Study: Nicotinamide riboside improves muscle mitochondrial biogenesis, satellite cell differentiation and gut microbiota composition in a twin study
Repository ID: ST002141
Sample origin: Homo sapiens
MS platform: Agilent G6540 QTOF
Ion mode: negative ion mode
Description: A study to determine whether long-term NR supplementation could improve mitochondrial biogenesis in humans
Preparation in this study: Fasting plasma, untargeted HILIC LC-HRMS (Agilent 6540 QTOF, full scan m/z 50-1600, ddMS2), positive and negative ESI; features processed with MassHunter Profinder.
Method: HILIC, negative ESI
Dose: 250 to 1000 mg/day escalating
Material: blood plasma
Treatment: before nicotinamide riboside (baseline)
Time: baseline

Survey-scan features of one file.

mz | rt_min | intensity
607.004 | 2.05 | 9.5e2
296.997 | 2.05 | 9.1e2
480.996 | 2.05 | 9.1e2
710.999 | 2.05 | 8.2e2
580.998 | 2.06 | 1.1e3
268.989 | 2.06 | 1.1e3
655.001 | 2.06 | 1.0e3
502.995 | 2.06 | 1.0e3
721.002 | 2.06 | 9.3e2
576.994 | 2.06 | 8.7e2
352.995 | 2.06 | 8.2e2
534.995 | 2.06 | 8.1e2
637.002 | 2.07 | 1.0e3
685.003 | 2.07 | 8.0e2
532.989 | 2.07 | 7.9e2
456.996 | 2.08 | 1.1e3
382.996 | 2.08 | 9.7e2
455.004 | 2.08 | 9.4e2
450.263 | 2.08 | 8.4e2
479.000 | 2.08 | 8.3e2
554.991 | 2.08 | 8.0e2
466.993 | 2.09 | 9.5e2
424.995 | 2.09 | 9.4e2
687.001 | 2.09 | 8.8e2
613.005 | 2.10 | 1.2e3
444.995 | 2.10 | 1.0e3
488.995 | 2.10 | 9.9e2
789.007 | 2.10 | 9.1e2
1021.013 | 2.10 | 8.4e2
556.988 | 2.10 | 8.1e2
737.002 | 2.10 | 8.1e2
256.991 | 2.11 | 1.1e3
506.996 | 2.11 | 1.0e3
628.999 | 2.11 | 9.3e2
550.993 | 2.11 | 9.0e2
528.998 | 2.11 | 8.3e2
762.992 | 2.11 | 8.1e2
712.997 | 2.12 | 8.0e2
696.998 | 2.13 | 1.1e3
454.996 | 2.13 | 9.9e2
523.002 | 2.13 | 8.9e2
527.002 | 2.13 | 8.2e2
614.999 | 2.14 | 1.1e3
476.990 | 2.14 | 9.4e2
342.988 | 2.14 | 8.9e2
338.998 | 2.14 | 8.7e2
398.992 | 2.14 | 8.6e2
613.000 | 2.14 | 8.6e2
707.004 | 2.14 | 8.4e2
723.004 | 2.14 | 8.4e2
533.000 | 2.14 | 8.3e2
344.988 | 2.15 | 1.0e3
560.998 | 2.15 | 9.5e2
616.996 | 2.15 | 8.8e2
733.004 | 2.15 | 8.6e2
362.993 | 2.15 | 8.6e2
318.993 | 2.15 | 8.4e2
466.998 | 2.16 | 1.2e3
486.995 | 2.16 | 9.8e2
508.992 | 2.16 | 9.4e2
619.005 | 2.16 | 9.3e2
565.003 | 2.16 | 8.6e2
384.992 | 2.17 | 1.2e3
388.998 | 2.17 | 1.1e3
322.996 | 2.17 | 1.0e3
418.993 | 2.17 | 1.0e3
775.004 | 2.17 | 9.2e2
624.999 | 2.17 | 8.8e2
588.999 | 2.17 | 8.2e2
432.997 | 2.18 | 1.0e3
530.991 | 2.18 | 9.5e2
808.996 | 2.18 | 8.9e2
248.961 | 2.18 | 8.0e2
308.998 | 2.19 | 1.2e3
244.987 | 2.19 | 1.1e3
518.994 | 2.19 | 1.1e3
604.999 | 2.19 | 1.1e3
413.004 | 2.19 | 9.6e2
448.999 | 2.19 | 9.3e2
334.989 | 2.19 | 8.9e2
749.006 | 2.19 | 8.0e2
751.005 | 2.19 | 7.9e2
594.999 | 2.20 | 1.1e3
640.995 | 2.20 | 1.0e3
470.998 | 2.20 | 1.0e3
438.995 | 2.20 | 1.0e3
370.997 | 2.20 | 1.0e3
805.004 | 2.20 | 9.6e2
570.997 | 2.20 | 9.4e2
422.997 | 2.20 | 9.1e2
692.991 | 2.20 | 9.1e2
603.001 | 2.21 | 9.0e2
746.999 | 2.21 | 8.5e2
633.002 | 2.22 | 1.1e3
524.996 | 2.22 | 1.0e3
426.995 | 2.22 | 9.9e2
647.000 | 2.22 | 9.7e2
765.003 | 2.22 | 9.3e2
434.996 | 2.22 | 9.0e2
510.998 | 2.23 | 1.2e3
679.003 | 2.23 | 1.0e3
430.996 | 2.23 | 1.0e3
475.001 | 2.23 | 1.0e3
316.990 | 2.23 | 9.9e2
483.003 | 2.23 | 8.6e2
352.992 | 2.23 | 8.2e2
378.996 | 2.23 | 8.0e2
609.004 | 2.24 | 1.2e3
619.003 | 2.24 | 9.5e2
312.993 | 2.24 | 8.5e2
783.001 | 2.24 | 8.2e2
552.993 | 2.24 | 8.0e2
406.998 | 2.25 | 1.0e3
578.998 | 2.25 | 9.4e2
564.998 | 2.25 | 9.4e2
694.998 | 2.25 | 9.1e2
302.992 | 2.25 | 8.7e2
583.000 | 2.26 | 1.0e3
554.994 | 2.26 | 9.2e2
712.998 | 2.26 | 8.7e2
542.991 | 2.26 | 8.6e2
548.996 | 2.26 | 8.3e2
530.996 | 2.27 | 1.1e3
437.002 | 2.27 | 9.9e2
582.992 | 2.27 | 9.6e2
450.998 | 2.27 | 8.9e2
118.993 | 2.27 | 8.3e2
719.003 | 2.27 | 8.1e2
218.987 | 2.28 | 9.2e2
668.999 | 2.28 | 9.0e2
704.998 | 2.28 | 8.3e2
412.992 | 2.29 | 8.9e2
735.009 | 2.29 | 8.9e2
480.995 | 2.29 | 8.3e2
498.993 | 2.30 | 1.0e3
660.995 | 2.30 | 9.0e2
518.998 | 2.30 | 8.9e2
258.997 | 2.30 | 8.1e2
543.001 | 2.31 | 9.8e2
551.000 | 2.31 | 9.7e2
634.997 | 2.31 | 9.3e2
354.997 | 2.31 | 8.7e2
360.993 | 2.31 | 8.5e2
274.993 | 2.31 | 8.5e2
618.993 | 2.31 | 8.3e2
298.994 | 2.31 | 8.1e2
599.003 | 2.32 | 1.2e3
462.993 | 2.32 | 9.6e2
656.997 | 2.32 | 8.1e2
244.986 | 2.33 | 1.2e3
432.993 | 2.33 | 1.2e3
777.000 | 2.33 | 8.6e2
600.998 | 2.33 | 8.2e2
556.990 | 2.33 | 8.0e2
769.004 | 2.33 | 7.9e2
226.994 | 2.34 | 1.1e3
324.992 | 2.34 | 1.0e3
394.987 | 2.34 | 9.8e2
655.001 | 2.34 | 8.9e2
611.002 | 2.35 | 9.4e2
382.993 | 2.35 | 9.3e2
352.996 | 2.35 | 8.7e2
460.996 | 2.35 | 8.7e2
586.997 | 2.35 | 8.1e2
368.990 | 2.36 | 1.1e3
584.996 | 2.36 | 9.9e2
342.986 | 2.36 | 9.5e2
360.996 | 2.36 | 9.4e2
700.996 | 2.36 | 9.1e2
587.007 | 2.36 | 8.8e2
402.997 | 2.36 | 8.8e2
521.002 | 2.36 | 8.7e2
797.003 | 2.36 | 8.2e2
183.015 | 2.37 | 1.1e3
386.990 | 2.37 | 9.4e2
638.998 | 2.37 | 8.3e2
532.998 | 2.38 | 9.6e2
552.998 | 2.38 | 8.7e2
380.999 | 2.38 | 8.5e2
415.000 | 2.38 | 8.0e2
384.991 | 2.39 | 9.8e2
248.964 | 2.39 | 8.4e2
554.991 | 2.39 | 8.4e2
1033.988 | 2.39 | 8.1e2
492.998 | 2.40 | 1.0e3
400.988 | 2.40 | 9.8e2
452.992 | 2.40 | 9.4e2
594.999 | 2.40 | 8.7e2
344.988 | 2.40 | 8.5e2
444.998 | 2.40 | 8.5e2
503.000 | 2.40 | 8.3e2
426.987 | 2.41 | 1.1e3
422.998 | 2.41 | 1.0e3
562.999 | 2.41 | 1.0e3
334.992 | 2.41 | 9.3e2
685.003 | 2.41 | 9.0e2
715.013 | 2.41 | 8.7e2
893.013 | 2.41 | 8.5e2
538.995 | 2.42 | 9.8e2
379.000 | 2.42 | 9.3e2
